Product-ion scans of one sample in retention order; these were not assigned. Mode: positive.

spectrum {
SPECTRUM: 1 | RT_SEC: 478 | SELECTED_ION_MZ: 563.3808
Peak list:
{563.385, 10000},
{561.369, 3469},
{376.351, 2090},
{497.384, 1903},
{256.173, 1791},
{310.301, 1604},
{423.311, 1604},
{493.318, 1604},
{251.048, 1567},
{201.038, 1530},
{397.232, 1530},
{487.328, 1530},
{525.418, 1455},
{141.047, 1418}
}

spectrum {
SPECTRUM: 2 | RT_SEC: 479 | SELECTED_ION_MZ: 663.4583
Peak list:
{495.266, 10000},
{439.203, 7769},
{383.141, 6611},
{551.326, 4072},
{496.268, 3052},
{552.330, 2460},
{327.079, 2451},
{440.205, 2148},
{384.142, 1438},
{607.388, 1177},
{251.047, 908},
{608.393, 641},
{497.272, 609},
{328.081, 565}
}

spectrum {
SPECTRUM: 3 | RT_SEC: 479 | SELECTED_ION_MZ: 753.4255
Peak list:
{685.431, 10000},
{686.440, 5713},
{94.065, 2299},
{710.376, 1615},
{495.279, 1553},
{692.928, 1553},
{750.486, 1387},
{687.444, 1180},
{551.334, 1139},
{379.229, 1118},
{711.374, 1118},
{691.399, 1077},
{93.058, 1056},
{423.946, 1014}
}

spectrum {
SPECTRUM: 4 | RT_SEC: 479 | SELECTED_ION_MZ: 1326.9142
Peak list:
{495.266, 10000},
{551.325, 8701},
{663.452, 8643},
{607.388, 7314},
{664.451, 5488},
{608.393, 4275},
{496.270, 3657},
{552.329, 2993},
{665.456, 1748},
{553.341, 1091},
{439.203, 1084},
{497.273, 1015},
{440.202, 886},
{666.478, 862}
}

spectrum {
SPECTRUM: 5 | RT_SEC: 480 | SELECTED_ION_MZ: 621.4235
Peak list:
{621.415, 10000},
{619.449, 1965},
{618.734, 1548},
{463.330, 1475},
{191.024, 1278},
{580.314, 1254},
{576.384, 1229},
{238.147, 1179},
{618.779, 1179},
{618.903, 1179},
{280.135, 1130},
{497.988, 1105},
{479.251, 1081},
{420.389, 1057}
}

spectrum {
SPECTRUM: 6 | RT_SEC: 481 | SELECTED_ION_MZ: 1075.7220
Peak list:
{685.432, 10000},
{686.437, 5513},
{413.265, 3550},
{414.266, 1399},
{687.441, 1121},
{301.140, 682},
{415.269, 389},
{688.436, 287},
{189.013, 249}
}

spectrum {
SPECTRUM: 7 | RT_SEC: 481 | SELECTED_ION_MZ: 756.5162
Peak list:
{686.436, 10000},
{94.065, 9141},
{685.434, 6382},
{94.082, 5952},
{393.291, 4907},
{495.235, 4541},
{692.413, 4478},
{383.154, 4294},
{691.904, 4233},
{197.985, 3374},
{648.427, 3313},
{292.150, 3252},
{300.079, 3191},
{687.434, 3191}
}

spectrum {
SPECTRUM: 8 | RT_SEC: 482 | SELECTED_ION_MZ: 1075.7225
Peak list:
{685.434, 10000},
{686.439, 3979},
{413.264, 3042},
{687.441, 1241},
{414.268, 844},
{688.446, 448},
{301.141, 440},
{685.556, 233},
{189.013, 230},
{411.314, 228},
{417.313, 211},
{415.277, 210}
}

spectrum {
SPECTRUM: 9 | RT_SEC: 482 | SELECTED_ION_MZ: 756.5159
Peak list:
{94.066, 10000},
{686.439, 8647},
{685.435, 4521},
{756.524, 3398},
{95.064, 3037},
{687.436, 2839},
{692.411, 2476},
{495.263, 2211},
{96.048, 2145},
{530.654, 2112},
{663.452, 2112},
{647.416, 1980},
{496.315, 1782},
{720.375, 1782}
}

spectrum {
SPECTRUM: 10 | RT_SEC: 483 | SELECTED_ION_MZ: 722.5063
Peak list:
{685.434, 10000},
{686.437, 2084},
{495.267, 1278},
{439.203, 988},
{551.325, 759},
{496.268, 605},
{607.388, 584},
{383.142, 477},
{440.205, 361},
{327.079, 335},
{552.333, 286},
{663.450, 248},
{608.388, 227},
{384.144, 222}
}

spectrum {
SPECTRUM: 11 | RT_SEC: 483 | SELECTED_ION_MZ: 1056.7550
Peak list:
{685.429, 10000},
{393.291, 3628},
{686.437, 3557},
{397.308, 2954},
{394.298, 2837},
{395.164, 2325},
{149.021, 1930},
{687.446, 1558},
{392.289, 1488},
{310.326, 1442},
{439.220, 1232},
{273.246, 1163},
{663.450, 1163},
{397.281, 1140}
}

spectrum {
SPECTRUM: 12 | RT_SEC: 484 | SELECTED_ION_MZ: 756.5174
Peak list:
{685.427, 10000},
{686.434, 7480},
{94.065, 5703},
{687.441, 4070},
{756.508, 3955},
{692.400, 2120},
{648.433, 2092},
{139.120, 1719},
{495.262, 1719},
{595.229, 1719},
{91.093, 1691},
{754.493, 1661},
{577.417, 1576},
{714.942, 1576}
}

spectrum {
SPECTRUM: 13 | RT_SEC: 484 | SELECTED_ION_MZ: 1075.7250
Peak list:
{685.435, 10000},
{686.448, 5562},
{417.324, 5288},
{413.268, 5210},
{414.279, 3359},
{687.424, 2781},
{411.307, 2588},
{418.296, 2588},
{410.341, 2355},
{495.269, 2355},
{413.322, 2317},
{414.350, 2278},
{415.307, 2278},
{414.334, 2124}
}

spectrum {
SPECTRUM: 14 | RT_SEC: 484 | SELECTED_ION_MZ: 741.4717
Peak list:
{439.202, 10000},
{495.263, 9409},
{551.327, 7876},
{607.383, 7598},
{608.399, 6929},
{496.267, 5396},
{686.436, 5195},
{383.139, 5039},
{738.507, 4526},
{663.443, 3896},
{552.326, 3740},
{685.436, 3386},
{737.487, 3188},
{497.270, 2993}
}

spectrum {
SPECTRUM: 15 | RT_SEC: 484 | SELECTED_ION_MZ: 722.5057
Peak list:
{685.433, 10000},
{686.438, 2114},
{495.262, 1697},
{439.200, 1093},
{551.325, 994},
{607.388, 815},
{383.140, 462},
{496.264, 430},
{552.329, 347},
{608.394, 347},
{440.205, 322},
{384.144, 236},
{663.452, 200}
}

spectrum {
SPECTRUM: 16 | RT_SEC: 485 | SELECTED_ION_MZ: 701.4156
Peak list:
{701.408, 10000},
{699.537, 5337},
{243.117, 4832},
{698.425, 4321},
{201.129, 4153},
{502.337, 4153},
{182.197, 4067},
{685.437, 3728},
{551.332, 3560},
{699.360, 3560},
{589.309, 3474},
{619.398, 3474},
{240.175, 3389},
{494.601, 3389}
}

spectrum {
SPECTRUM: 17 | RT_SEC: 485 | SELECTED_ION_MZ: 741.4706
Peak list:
{495.268, 10000},
{551.332, 7080},
{607.389, 6187},
{439.198, 5137},
{552.347, 4241},
{685.436, 4163},
{383.144, 3813},
{664.460, 3735},
{496.269, 3657},
{440.206, 3152},
{686.437, 3113},
{738.484, 2764},
{737.484, 2646},
{552.311, 2607}
}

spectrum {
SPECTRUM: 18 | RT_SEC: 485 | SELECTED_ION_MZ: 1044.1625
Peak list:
{691.408, 10000},
{692.407, 8999},
{691.913, 5234},
{693.411, 4929},
{692.915, 4009},
{693.912, 3987},
{647.419, 2434},
{720.383, 2045},
{694.408, 1677},
{384.286, 1472},
{385.297, 1451},
{695.402, 1411},
{661.311, 1350},
{817.984, 1309}
}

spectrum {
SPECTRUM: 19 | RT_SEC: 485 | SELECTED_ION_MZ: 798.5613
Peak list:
{136.112, 10000},
{137.108, 4209},
{347.171, 1962},
{134.093, 1598},
{292.123, 1313},
{291.112, 1298},
{496.261, 1108},
{342.281, 1092},
{795.542, 1092},
{136.025, 1076},
{495.266, 1076},
{724.698, 1028},
{607.390, 1013},
{685.431, 997}
}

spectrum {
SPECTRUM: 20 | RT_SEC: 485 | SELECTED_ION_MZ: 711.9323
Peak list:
{647.426, 10000},
{439.204, 7153},
{535.295, 4910},
{256.198, 4727},
{669.438, 4182},
{648.262, 3818},
{495.257, 3577},
{705.262, 3333},
{227.209, 3213},
{692.393, 3213},
{327.073, 2969},
{363.182, 2788},
{496.271, 2788},
{171.057, 2727}
}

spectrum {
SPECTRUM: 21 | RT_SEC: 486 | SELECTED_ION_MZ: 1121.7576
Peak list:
{495.266, 10000},
{551.327, 9209},
{607.389, 8716},
{663.451, 8594},
{664.455, 4822},
{608.391, 4136},
{552.328, 3298},
{496.266, 3291},
{439.201, 1931},
{665.461, 1015},
{609.393, 667},
{347.180, 652},
{440.203, 613},
{553.334, 533}
}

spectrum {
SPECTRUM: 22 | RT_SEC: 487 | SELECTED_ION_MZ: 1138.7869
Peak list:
{685.433, 10000},
{686.437, 2817},
{481.283, 2103},
{663.450, 1069},
{551.325, 696},
{495.268, 570},
{664.457, 497},
{607.392, 482},
{482.289, 377},
{608.396, 300},
{687.435, 271},
{552.326, 238},
{703.436, 201}
}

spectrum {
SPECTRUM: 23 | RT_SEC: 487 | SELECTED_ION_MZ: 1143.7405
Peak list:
{685.432, 10000},
{686.434, 4026},
{481.280, 2147},
{687.442, 1207},
{482.289, 813},
{607.392, 243},
{483.291, 221},
{551.319, 212},
{485.376, 203}
}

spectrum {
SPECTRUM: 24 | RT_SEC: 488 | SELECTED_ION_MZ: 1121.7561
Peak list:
{551.326, 10000},
{663.452, 6260},
{495.264, 5483},
{607.384, 5352},
{552.336, 2944},
{496.271, 2593},
{439.203, 2537},
{664.451, 2389},
{609.417, 1500},
{608.390, 1371},
{459.358, 1260},
{607.287, 1222},
{463.259, 1185},
{456.453, 1166}
}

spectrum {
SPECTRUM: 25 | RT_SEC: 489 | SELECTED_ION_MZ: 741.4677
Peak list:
{495.264, 10000},
{439.201, 9868},
{551.328, 8784},
{607.390, 7305},
{383.147, 5063},
{496.265, 4705},
{552.323, 3914},
{685.428, 3420},
{440.214, 3223},
{608.395, 2467},
{440.198, 2269},
{738.509, 2106},
{719.462, 2040},
{739.513, 2007}
}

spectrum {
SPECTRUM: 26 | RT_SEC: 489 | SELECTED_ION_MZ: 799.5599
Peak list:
{136.112, 10000},
{137.109, 2300},
{134.098, 1091},
{495.263, 1036},
{121.091, 927},
{440.208, 745},
{383.157, 637},
{136.022, 555},
{81.889, 545},
{94.088, 545},
{607.394, 536},
{138.109, 518},
{121.063, 491},
{439.210, 464}
}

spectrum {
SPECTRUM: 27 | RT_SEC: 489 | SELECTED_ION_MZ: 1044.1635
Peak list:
{691.412, 10000},
{692.413, 8906},
{691.911, 7202},
{692.913, 6470},
{693.413, 4741},
{647.415, 3821},
{648.419, 3062},
{386.339, 2676},
{720.378, 2502},
{693.921, 2010},
{591.361, 1638},
{607.395, 1478},
{722.375, 1465},
{664.438, 1305}
}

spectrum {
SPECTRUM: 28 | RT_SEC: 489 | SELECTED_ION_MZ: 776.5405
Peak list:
{608.403, 10000},
{552.327, 9019},
{551.325, 7729},
{496.276, 7241},
{495.269, 6504},
{439.204, 6196},
{607.394, 5830},
{383.130, 5703},
{110.081, 5459},
{384.136, 4663},
{497.268, 4050},
{552.368, 3804},
{114.093, 3557},
{186.124, 3496}
}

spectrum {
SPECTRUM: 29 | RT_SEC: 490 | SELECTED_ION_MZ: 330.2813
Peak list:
{314.250, 10000},
{301.237, 5626},
{315.253, 4340},
{240.273, 3435},
{300.228, 3323},
{230.151, 2906},
{245.174, 2680},
{316.258, 2453},
{202.129, 1925},
{117.039, 1736},
{298.213, 1736},
{91.053, 1698},
{299.776, 1661},
{188.150, 1585}
}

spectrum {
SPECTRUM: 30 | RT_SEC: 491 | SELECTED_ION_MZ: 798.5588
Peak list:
{136.112, 10000},
{137.108, 3745},
{134.095, 1560},
{795.539, 1300},
{136.026, 1223},
{107.070, 1132},
{137.139, 1118},
{796.546, 1118},
{138.105, 1105},
{608.390, 988},
{495.259, 780},
{440.202, 754},
{137.078, 728},
{551.323, 715}
}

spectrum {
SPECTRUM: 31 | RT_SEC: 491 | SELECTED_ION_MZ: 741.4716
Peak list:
{495.264, 10000},
{607.390, 9712},
{551.321, 6841},
{439.201, 5342},
{383.139, 4290},
{496.260, 3289},
{440.214, 2236},
{384.135, 2158},
{663.453, 2079},
{686.427, 2026},
{384.157, 1947},
{552.320, 1763},
{609.400, 1763},
{399.137, 1605}
}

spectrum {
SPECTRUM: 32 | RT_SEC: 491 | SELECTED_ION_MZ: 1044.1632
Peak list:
{691.414, 10000},
{691.915, 6045},
{692.914, 5933},
{692.413, 5303},
{693.419, 3713},
{386.347, 2620},
{647.424, 2408},
{694.409, 1824},
{720.364, 1724},
{608.259, 1326},
{385.290, 1304},
{721.395, 1215},
{648.427, 1204},
{722.375, 1105}
}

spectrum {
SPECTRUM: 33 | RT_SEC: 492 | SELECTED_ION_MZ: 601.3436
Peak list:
{601.335, 10000},
{235.044, 1243},
{599.516, 1013},
{599.341, 897},
{547.875, 743},
{124.122, 692},
{427.972, 654},
{474.826, 628},
{302.075, 615},
{340.105, 602},
{444.138, 577},
{253.136, 538},
{490.907, 526},
{500.915, 513}
}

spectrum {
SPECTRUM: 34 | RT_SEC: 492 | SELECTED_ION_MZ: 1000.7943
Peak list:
{495.264, 10000},
{551.326, 7334},
{607.390, 6426},
{663.452, 4614},
{496.267, 2856},
{608.392, 2671},
{552.329, 2446},
{439.200, 2273},
{664.455, 2059},
{665.459, 675},
{497.271, 598},
{440.208, 504},
{553.333, 455},
{609.392, 428}
}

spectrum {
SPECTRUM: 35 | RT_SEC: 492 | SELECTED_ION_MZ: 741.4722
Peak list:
{495.264, 10000},
{440.207, 7456},
{439.206, 6729},
{551.328, 6729},
{685.429, 6138},
{607.384, 5410},
{496.273, 4819},
{739.524, 3728},
{552.339, 3635},
{384.147, 2954},
{608.382, 2954},
{686.433, 2590},
{738.487, 2500},
{383.142, 2363}
}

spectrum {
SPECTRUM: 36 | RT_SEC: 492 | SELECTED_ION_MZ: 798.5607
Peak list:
{136.111, 10000},
{137.107, 5415},
{134.095, 2189},
{495.276, 1354},
{551.327, 1340},
{608.404, 1245},
{607.403, 1231},
{135.098, 985},
{133.078, 930},
{383.124, 766},
{795.507, 753},
{730.802, 739},
{118.064, 725},
{121.038, 684}
}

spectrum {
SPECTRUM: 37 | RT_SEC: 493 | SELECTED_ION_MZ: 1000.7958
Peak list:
{495.265, 10000},
{607.389, 7920},
{551.327, 7368},
{663.451, 5547},
{496.267, 3506},
{608.391, 2776},
{552.331, 2683},
{664.451, 2683},
{439.202, 2593},
{609.396, 712},
{440.205, 710},
{665.458, 565},
{497.271, 496},
{383.140, 414}
}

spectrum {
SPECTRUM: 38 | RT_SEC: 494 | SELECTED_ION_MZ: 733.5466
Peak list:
{733.542, 10000},
{647.420, 7148},
{648.428, 5977},
{722.388, 5698},
{692.403, 5586},
{720.376, 4414},
{691.917, 3630},
{608.408, 3296},
{723.345, 3296},
{689.436, 3074},
{136.103, 3018},
{731.493, 3018},
{107.062, 2961},
{699.426, 2905}
}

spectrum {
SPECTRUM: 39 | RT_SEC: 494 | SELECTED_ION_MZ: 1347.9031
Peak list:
{685.432, 10000},
{686.437, 5557},
{687.439, 1337},
{692.424, 391},
{688.424, 348},
{691.401, 340},
{703.413, 323},
{685.350, 288},
{567.449, 267},
{685.557, 262},
{648.425, 237},
{686.704, 228},
{664.463, 202}
}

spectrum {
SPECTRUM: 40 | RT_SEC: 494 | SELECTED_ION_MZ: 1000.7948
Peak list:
{495.264, 10000},
{551.327, 7153},
{607.390, 6411},
{663.453, 6045},
{608.393, 2944},
{496.269, 2876},
{552.330, 2449},
{664.454, 2272},
{439.203, 2198},
{665.456, 787},
{497.269, 721},
{553.335, 575},
{609.399, 565},
{440.205, 530}
}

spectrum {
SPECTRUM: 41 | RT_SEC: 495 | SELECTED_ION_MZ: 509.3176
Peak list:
{507.338, 10000},
{323.831, 2842},
{271.144, 2791},
{506.312, 2737},
{475.282, 2683},
{224.093, 2578},
{292.103, 2368},
{233.796, 2316},
{187.143, 2263},
{259.106, 2211},
{507.377, 2211},
{287.201, 2106},
{307.160, 1895},
{308.802, 1895}
}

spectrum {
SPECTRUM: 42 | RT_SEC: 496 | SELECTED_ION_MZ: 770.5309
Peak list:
{108.080, 10000},
{685.445, 3215},
{109.077, 3149},
{551.331, 1866},
{607.393, 1428},
{383.149, 1364},
{686.438, 1169},
{663.437, 1120},
{727.362, 1071},
{496.266, 1055},
{439.207, 990},
{113.071, 942},
{440.206, 942},
{687.468, 942}
}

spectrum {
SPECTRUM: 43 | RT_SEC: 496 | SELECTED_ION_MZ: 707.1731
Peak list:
{707.178, 10000},
{607.381, 4939},
{687.470, 3633},
{663.460, 3103},
{439.188, 2898},
{356.070, 2490},
{431.084, 2490},
{341.016, 2408},
{228.251, 2245},
{207.028, 2205},
{667.102, 2163},
{299.059, 2123},
{440.230, 2123},
{662.115, 2123}
}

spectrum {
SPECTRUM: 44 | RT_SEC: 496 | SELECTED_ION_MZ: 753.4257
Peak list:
{685.431, 10000},
{94.065, 4763},
{686.436, 4089},
{691.901, 1970},
{703.440, 1547},
{424.270, 1421},
{687.438, 1396},
{333.065, 1372},
{653.621, 1372},
{647.417, 1272},
{749.975, 1272},
{749.531, 1247},
{551.316, 1222},
{751.016, 1222}
}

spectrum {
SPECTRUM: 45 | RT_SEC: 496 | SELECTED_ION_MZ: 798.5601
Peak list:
{136.112, 10000},
{137.109, 4619},
{795.538, 2394},
{135.096, 1409},
{796.543, 1086},
{106.062, 1053},
{139.097, 1036},
{685.388, 1036},
{131.171, 1002},
{609.385, 984},
{107.078, 917},
{136.013, 917},
{686.447, 917},
{439.202, 900}
}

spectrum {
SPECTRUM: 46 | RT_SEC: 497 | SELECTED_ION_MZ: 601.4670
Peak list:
{601.464, 10000},
{328.169, 2939},
{505.287, 1460},
{295.774, 1220},
{446.116, 1053},
{125.093, 961},
{274.125, 906},
{599.928, 906},
{329.169, 887},
{98.107, 869},
{597.829, 869},
{507.325, 832},
{599.339, 832},
{112.097, 814}
}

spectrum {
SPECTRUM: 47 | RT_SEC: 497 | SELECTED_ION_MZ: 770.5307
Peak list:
{108.080, 10000},
{109.080, 2354},
{439.197, 1199},
{686.430, 1185},
{203.149, 1140},
{180.984, 1080},
{70.877, 1005},
{550.926, 959},
{108.059, 945},
{641.420, 900},
{501.391, 884},
{607.395, 884},
{66.004, 870},
{438.276, 825}
}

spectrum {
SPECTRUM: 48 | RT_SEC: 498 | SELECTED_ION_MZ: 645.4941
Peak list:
{645.488, 10000},
{209.072, 2115},
{431.272, 2115},
{601.577, 1923},
{121.015, 1885},
{535.355, 1885},
{642.383, 1885},
{642.423, 1615},
{528.401, 1577},
{381.795, 1538},
{607.444, 1538},
{428.235, 1461},
{377.057, 1423},
{418.200, 1423}
}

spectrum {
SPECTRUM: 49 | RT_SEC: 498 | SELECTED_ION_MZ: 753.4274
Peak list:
{685.436, 10000},
{94.064, 4580},
{686.434, 3740},
{749.512, 2163},
{750.511, 1858},
{683.466, 1807},
{750.003, 1781},
{231.113, 1450},
{709.486, 1425},
{207.103, 1399},
{554.369, 1399},
{90.095, 1298},
{706.457, 1298},
{692.440, 1247}
}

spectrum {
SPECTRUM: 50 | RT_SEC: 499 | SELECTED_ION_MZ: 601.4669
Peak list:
{601.469, 10000},
{328.165, 9648},
{329.173, 6992},
{264.189, 4407},
{147.115, 4126},
{599.363, 3635},
{109.100, 3147},
{555.973, 3147},
{135.121, 3076},
{330.158, 3008},
{98.979, 2937},
{517.361, 2937},
{599.530, 2937},
{203.185, 2866}
}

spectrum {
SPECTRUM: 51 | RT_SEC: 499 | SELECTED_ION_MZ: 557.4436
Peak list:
{557.436, 10000},
{149.130, 1642},
{554.871, 1328},
{158.078, 1070},
{555.447, 1070},
{554.433, 1052},
{381.336, 1015},
{255.221, 978},
{213.141, 959},
{370.374, 959},
{220.160, 904},
{445.339, 886},
{136.106, 867},
{201.163, 849}
}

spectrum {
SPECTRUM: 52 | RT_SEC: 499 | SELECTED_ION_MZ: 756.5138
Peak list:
{94.066, 10000},
{686.438, 4758},
{685.438, 3274},
{756.517, 2424},
{392.845, 1909},
{520.638, 1818},
{166.095, 1727},
{707.924, 1545},
{326.185, 1515},
{720.337, 1484},
{62.945, 1425},
{164.060, 1425},
{593.244, 1425},
{708.421, 1425}
}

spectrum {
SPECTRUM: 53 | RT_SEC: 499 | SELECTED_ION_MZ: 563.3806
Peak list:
{563.379, 10000},
{525.316, 3696},
{561.395, 3027},
{95.081, 2218},
{521.295, 1902},
{136.078, 1725},
{525.107, 1725},
{560.441, 1725},
{100.055, 1691},
{146.907, 1584},
{182.898, 1584},
{364.180, 1584},
{453.185, 1584},
{133.099, 1514}
}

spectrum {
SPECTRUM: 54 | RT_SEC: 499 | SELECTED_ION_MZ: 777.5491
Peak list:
{551.325, 10000},
{496.271, 7110},
{495.264, 7065},
{664.456, 5137},
{114.096, 4585},
{607.387, 4585},
{663.449, 4585},
{439.201, 4539},
{552.319, 3623},
{442.303, 3302},
{327.069, 3211},
{608.387, 3165},
{264.118, 2799},
{240.147, 2705}
}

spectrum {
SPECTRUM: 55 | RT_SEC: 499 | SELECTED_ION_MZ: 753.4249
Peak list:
{686.443, 10000},
{94.065, 9575},
{685.429, 9155},
{751.499, 5210},
{228.197, 3872},
{512.658, 3733},
{297.155, 3662},
{333.821, 3662},
{522.379, 3662},
{751.162, 3591},
{529.481, 3450},
{749.557, 3450},
{685.174, 3381},
{403.180, 3311}
}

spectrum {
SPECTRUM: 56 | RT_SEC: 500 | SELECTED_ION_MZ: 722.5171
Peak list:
{685.434, 10000},
{686.438, 2876},
{495.264, 1361},
{439.200, 937},
{607.386, 591},
{551.327, 588},
{496.269, 533},
{552.330, 444},
{383.141, 346},
{663.456, 326},
{608.397, 316},
{722.515, 278}
}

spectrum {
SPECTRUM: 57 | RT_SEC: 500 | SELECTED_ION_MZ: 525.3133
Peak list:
{525.311, 10000},
{237.168, 3354},
{523.387, 3293},
{185.142, 3174},
{54.897, 3054},
{263.048, 3054},
{151.103, 2695},
{104.971, 2634},
{175.147, 2634},
{522.331, 2634},
{505.308, 2576},
{129.988, 2515},
{190.128, 2515},
{509.459, 2515}
}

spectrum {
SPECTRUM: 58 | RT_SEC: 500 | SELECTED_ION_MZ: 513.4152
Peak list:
{513.409, 10000},
{511.393, 1224},
{363.781, 1163},
{123.095, 876},
{277.085, 846},
{254.154, 815},
{296.011, 815},
{380.365, 786},
{124.084, 770},
{511.343, 770},
{151.149, 755},
{145.094, 710},
{359.780, 710},
{443.275, 710}
}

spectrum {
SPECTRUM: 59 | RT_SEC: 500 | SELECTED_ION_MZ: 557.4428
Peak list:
{557.444, 10000},
{554.501, 2795},
{163.054, 2585},
{555.379, 2457},
{228.952, 2416},
{538.888, 2416},
{555.463, 2416},
{159.116, 2373},
{147.122, 2246},
{117.087, 2203},
{167.087, 2203},
{135.072, 2161},
{554.866, 2161},
{226.954, 2034}
}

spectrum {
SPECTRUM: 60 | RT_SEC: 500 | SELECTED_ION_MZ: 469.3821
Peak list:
{469.386, 10000},
{467.373, 3506},
{158.973, 2756},
{331.972, 2756},
{448.259, 2430},
{107.080, 2336},
{121.098, 2290},
{398.252, 2290},
{166.054, 2196},
{316.183, 2150},
{287.080, 1963},
{309.271, 1963},
{260.806, 1915},
{126.981, 1869}
}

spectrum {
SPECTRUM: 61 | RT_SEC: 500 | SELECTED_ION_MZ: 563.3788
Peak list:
{563.373, 10000},
{561.394, 2913},
{298.354, 2325},
{560.361, 2101},
{226.944, 1876},
{561.324, 1848},
{260.125, 1569},
{448.929, 1569},
{234.195, 1541},
{214.970, 1512},
{509.261, 1428},
{225.197, 1372},
{535.599, 1316},
{107.084, 1289}
}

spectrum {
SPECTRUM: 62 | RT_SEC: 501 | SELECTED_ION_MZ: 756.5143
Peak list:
{94.064, 10000},
{685.419, 4277},
{686.432, 4150},
{451.788, 3962},
{149.040, 3333},
{200.167, 3208},
{133.088, 3145},
{226.939, 3145},
{243.204, 3020},
{265.962, 2893},
{287.191, 2893},
{333.952, 2893},
{496.342, 2830},
{420.287, 2766}
}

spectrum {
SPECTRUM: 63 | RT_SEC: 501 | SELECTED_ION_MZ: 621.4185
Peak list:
{621.413, 10000},
{619.409, 5503},
{536.341, 2676},
{219.166, 2524},
{173.077, 2424},
{340.363, 2374},
{274.118, 2323},
{391.225, 2323},
{285.292, 2273},
{554.632, 2273},
{618.434, 2273},
{581.350, 2222},
{619.725, 2222},
{579.231, 2172}
}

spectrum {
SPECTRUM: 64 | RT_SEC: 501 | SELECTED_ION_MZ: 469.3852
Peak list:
{469.387, 10000},
{287.170, 1248},
{194.095, 1228},
{285.215, 1069},
{394.266, 1050},
{169.087, 1030},
{212.149, 1030},
{297.220, 1030},
{431.359, 1010},
{161.078, 950},
{377.997, 931},
{295.186, 911},
{163.148, 891},
{173.135, 891}
}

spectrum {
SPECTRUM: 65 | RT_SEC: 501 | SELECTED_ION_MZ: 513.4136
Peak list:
{513.411, 10000},
{511.407, 3357},
{504.739, 2166},
{401.220, 2130},
{141.002, 1877},
{375.216, 1877},
{510.857, 1877},
{429.332, 1841},
{208.150, 1805},
{326.807, 1805},
{204.183, 1769},
{147.114, 1733},
{209.133, 1733},
{250.178, 1697}
}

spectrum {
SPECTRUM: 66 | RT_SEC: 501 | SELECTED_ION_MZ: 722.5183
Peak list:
{685.432, 10000},
{686.437, 1711},
{551.333, 1111},
{607.393, 954},
{495.267, 944},
{440.206, 914},
{439.205, 661},
{608.397, 636},
{552.324, 596},
{663.438, 530},
{496.274, 429},
{293.202, 384},
{719.525, 374},
{685.539, 363}
}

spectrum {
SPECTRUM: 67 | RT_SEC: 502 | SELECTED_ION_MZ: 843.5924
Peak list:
{843.581, 10000},
{755.501, 7520},
{756.491, 7134},
{179.121, 4302},
{758.531, 3528},
{757.516, 3101},
{727.508, 2830},
{172.102, 2559},
{181.095, 2559},
{685.429, 2404},
{387.231, 2131},
{607.336, 2094},
{629.200, 2094},
{801.046, 2094}
}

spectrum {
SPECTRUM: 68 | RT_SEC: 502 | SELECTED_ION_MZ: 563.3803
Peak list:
{563.375, 10000},
{561.395, 3105},
{227.086, 1370},
{268.043, 1278},
{314.176, 1278},
{244.180, 1256},
{226.953, 1210},
{161.126, 1141},
{447.298, 1119},
{284.704, 1096},
{350.176, 1073},
{357.157, 1005},
{561.315, 981},
{282.278, 936}
}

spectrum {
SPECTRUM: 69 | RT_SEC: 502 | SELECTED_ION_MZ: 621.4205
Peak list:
{621.418, 10000},
{619.406, 2170},
{619.421, 1633},
{235.115, 1298},
{331.019, 1230},
{543.936, 1208},
{411.124, 1186},
{541.451, 1186},
{338.286, 1006},
{425.398, 1006},
{573.525, 1006},
{581.474, 1006},
{606.062, 1006},
{197.012, 984}
}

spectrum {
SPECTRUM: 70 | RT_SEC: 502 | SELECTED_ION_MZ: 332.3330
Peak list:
{240.265, 10000},
{266.169, 5337},
{91.049, 4832},
{160.119, 4746},
{92.059, 4153},
{285.144, 4153},
{317.207, 4153},
{304.178, 3899},
{314.250, 3813},
{198.117, 3728},
{300.182, 3560},
{278.087, 3474},
{136.122, 3306},
{137.062, 3306}
}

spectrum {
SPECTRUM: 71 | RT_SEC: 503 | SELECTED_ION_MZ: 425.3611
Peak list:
{425.361, 10000},
{423.326, 5371},
{407.299, 3232},
{409.322, 2708},
{196.113, 2576},
{109.100, 2271},
{107.966, 2227},
{151.122, 2227},
{184.112, 2227},
{328.222, 2184},
{376.316, 2184},
{329.208, 2096},
{423.377, 2009},
{218.145, 1965}
}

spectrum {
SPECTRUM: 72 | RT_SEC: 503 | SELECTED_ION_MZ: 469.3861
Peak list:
{469.388, 10000},
{467.384, 5488},
{466.432, 4146},
{165.147, 4023},
{189.021, 3660},
{177.166, 3354},
{107.081, 3171},
{153.071, 3049},
{168.136, 3049},
{287.172, 2927},
{467.815, 2866},
{170.105, 2805},
{200.974, 2683},
{221.124, 2683}
}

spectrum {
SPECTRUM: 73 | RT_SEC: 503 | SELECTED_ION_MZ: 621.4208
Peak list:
{621.416, 10000},
{619.376, 2073},
{619.429, 1736},
{361.961, 1606},
{115.111, 1477},
{549.604, 1295},
{408.959, 1243},
{122.098, 1218},
{496.577, 1218},
{619.497, 1191},
{415.242, 1140},
{511.249, 1140},
{133.087, 1114},
{208.115, 1114}
}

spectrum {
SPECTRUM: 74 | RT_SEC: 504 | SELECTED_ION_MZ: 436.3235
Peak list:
{436.320, 10000},
{380.256, 1772},
{420.287, 1047},
{406.269, 622},
{421.294, 456},
{381.259, 442},
{364.226, 353},
{351.219, 262},
{352.215, 257},
{422.306, 253},
{324.198, 215},
{407.287, 213},
{378.246, 203},
{411.238, 201}
}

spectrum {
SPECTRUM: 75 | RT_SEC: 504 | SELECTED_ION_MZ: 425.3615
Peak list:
{423.324, 10000},
{407.297, 4204},
{408.296, 3013},
{425.359, 1581},
{391.261, 1351},
{393.271, 1249},
{365.245, 1054},
{394.288, 974},
{349.209, 836},
{351.229, 813},
{392.256, 779},
{377.259, 687},
{195.999, 653},
{423.192, 641}
}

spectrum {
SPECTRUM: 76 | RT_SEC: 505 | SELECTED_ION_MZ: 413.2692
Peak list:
{411.367, 10000},
{171.106, 7334},
{130.827, 7202},
{247.845, 7065},
{166.039, 6934},
{186.091, 6802},
{105.079, 6533},
{169.102, 6533},
{364.294, 6533},
{398.342, 6265},
{209.070, 5732},
{162.904, 5469},
{342.276, 5332},
{148.111, 4934}
}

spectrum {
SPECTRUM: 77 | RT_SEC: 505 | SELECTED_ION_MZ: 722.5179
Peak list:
{685.429, 10000},
{686.448, 3691},
{551.323, 1930},
{552.334, 1930},
{439.199, 1892},
{440.188, 1428},
{719.457, 1335},
{216.927, 1058},
{552.370, 1058},
{719.995, 1039},
{495.256, 1002},
{287.157, 983},
{608.416, 983},
{607.378, 946}
}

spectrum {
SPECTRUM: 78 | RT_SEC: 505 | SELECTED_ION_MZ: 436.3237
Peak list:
{436.319, 10000},
{380.257, 1731},
{420.287, 909},
{406.271, 840},
{421.293, 690},
{364.226, 571},
{381.260, 416},
{351.221, 385},
{365.234, 290},
{404.253, 210},
{407.274, 180},
{378.243, 146},
{352.215, 142},
{324.196, 133}
}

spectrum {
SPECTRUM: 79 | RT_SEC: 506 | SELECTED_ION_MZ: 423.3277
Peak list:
{423.324, 10000},
{407.292, 2142},
{408.302, 1082},
{351.230, 687},
{391.269, 646},
{338.226, 569},
{393.278, 528},
{301.172, 497},
{392.271, 364},
{378.244, 359},
{156.088, 297},
{305.906, 292},
{203.050, 272},
{249.168, 267}
}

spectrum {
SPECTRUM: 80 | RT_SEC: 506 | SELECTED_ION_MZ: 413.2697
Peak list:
{399.346, 10000},
{398.344, 8213},
{262.155, 7051},
{255.186, 6001},
{226.013, 5156},
{185.120, 5054},
{221.112, 5054},
{152.056, 4736},
{212.137, 4736},
{327.177, 4736},
{243.213, 4631},
{359.308, 4631},
{219.204, 4421},
{257.168, 4421}
}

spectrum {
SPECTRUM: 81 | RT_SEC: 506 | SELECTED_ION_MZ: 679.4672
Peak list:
{679.457, 10000},
{677.432, 5146},
{439.197, 3926},
{607.386, 3777},
{496.272, 2815},
{608.404, 2556},
{677.486, 2556},
{495.258, 2444},
{551.307, 2407},
{328.074, 2333},
{677.143, 2260},
{338.349, 2185},
{663.451, 2185},
{677.754, 2074}
}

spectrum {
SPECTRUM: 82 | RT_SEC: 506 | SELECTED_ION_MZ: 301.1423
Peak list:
{212.236, 10000},
{213.149, 9707},
{204.169, 5825},
{120.080, 5728},
{181.089, 4854},
{185.118, 4758},
{227.125, 4758},
{282.227, 4758},
{202.163, 4661},
{91.059, 4563},
{183.092, 4370},
{184.109, 4370},
{243.841, 4272},
{146.074, 4175}
}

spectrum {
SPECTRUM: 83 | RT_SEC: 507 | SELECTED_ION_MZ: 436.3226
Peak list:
{436.318, 10000},
{406.273, 2074},
{380.258, 2035},
{381.260, 1155},
{199.014, 1057},
{100.079, 1037},
{121.100, 1037},
{365.228, 1037},
{379.155, 1037},
{364.655, 1017},
{434.261, 998},
{170.097, 978},
{198.125, 978},
{351.221, 959}
}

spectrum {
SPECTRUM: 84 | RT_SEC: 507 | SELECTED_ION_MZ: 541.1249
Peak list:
{539.430, 10000},
{283.051, 8449},
{342.273, 8029},
{497.371, 7884},
{53.933, 7604},
{299.080, 7464},
{187.146, 7324},
{418.183, 7324},
{538.874, 7324},
{184.882, 7184},
{538.398, 7044},
{137.136, 6898},
{111.117, 6478},
{123.117, 6338}
}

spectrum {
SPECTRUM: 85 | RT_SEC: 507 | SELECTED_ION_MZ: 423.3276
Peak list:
{407.281, 10000},
{423.327, 9612},
{366.241, 4588},
{351.218, 4204},
{294.143, 2559},
{149.137, 2512},
{335.204, 2512},
{123.091, 2415},
{297.814, 2367},
{356.168, 2367},
{365.237, 2318},
{109.099, 2270},
{363.254, 2270},
{407.110, 2270}
}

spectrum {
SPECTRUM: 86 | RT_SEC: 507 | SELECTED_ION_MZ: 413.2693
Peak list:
{109.108, 10000},
{185.118, 9819},
{187.081, 9272},
{283.225, 9272},
{183.119, 8726},
{230.155, 8726},
{242.202, 8545},
{410.379, 7817},
{244.176, 7637},
{280.205, 7637},
{327.170, 7456},
{138.112, 7271},
{122.114, 7090},
{240.178, 7090}
}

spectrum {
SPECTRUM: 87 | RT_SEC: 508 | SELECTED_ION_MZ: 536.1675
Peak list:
{299.060, 10000},
{147.067, 6245},
{281.042, 5581},
{359.063, 3757},
{534.336, 3591},
{185.885, 3149},
{223.052, 3093},
{318.792, 3093},
{226.040, 2874},
{359.020, 2874},
{225.048, 2817},
{491.176, 2817},
{273.259, 2761},
{252.039, 2708}
}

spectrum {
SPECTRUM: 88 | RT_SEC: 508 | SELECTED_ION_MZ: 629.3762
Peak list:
{627.573, 10000},
{184.883, 6668},
{483.268, 6322},
{163.135, 5863},
{403.244, 5863},
{591.911, 5749},
{160.036, 5635},
{264.108, 5403},
{539.761, 5403},
{414.067, 5175},
{186.124, 4943},
{243.216, 4943},
{363.052, 4943},
{203.197, 4715}
}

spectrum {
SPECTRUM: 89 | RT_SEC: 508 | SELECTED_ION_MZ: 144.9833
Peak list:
{105.953, 10000},
{131.960, 8315},
{103.957, 7896},
{121.965, 4736},
{93.112, 4526},
{107.064, 3789},
{104.046, 3474},
{123.959, 3474},
{133.955, 3052},
{131.061, 1790}
}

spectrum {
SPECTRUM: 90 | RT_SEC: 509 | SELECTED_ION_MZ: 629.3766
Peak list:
{629.371, 10000},
{627.388, 2571},
{236.115, 1569},
{491.754, 1465},
{423.279, 1439},
{518.783, 1439},
{476.207, 1388},
{591.413, 1285},
{341.376, 1260},
{389.255, 1234},
{496.262, 1234},
{265.203, 1208},
{184.112, 1157},
{497.253, 1157}
}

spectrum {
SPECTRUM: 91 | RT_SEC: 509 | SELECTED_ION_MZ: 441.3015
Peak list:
{158.966, 10000},
{439.363, 9836},
{352.677, 9180},
{186.146, 9016},
{370.325, 8852},
{383.242, 8688},
{230.140, 7867},
{138.089, 7539},
{131.112, 7375},
{184.888, 7375},
{229.194, 7375},
{238.030, 7211},
{132.077, 7047},
{145.046, 7047}
}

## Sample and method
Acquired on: maXis
Dose: 10 µM
Run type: standard
Extract: methanol
Project: NIH Pharmacologically Active Library
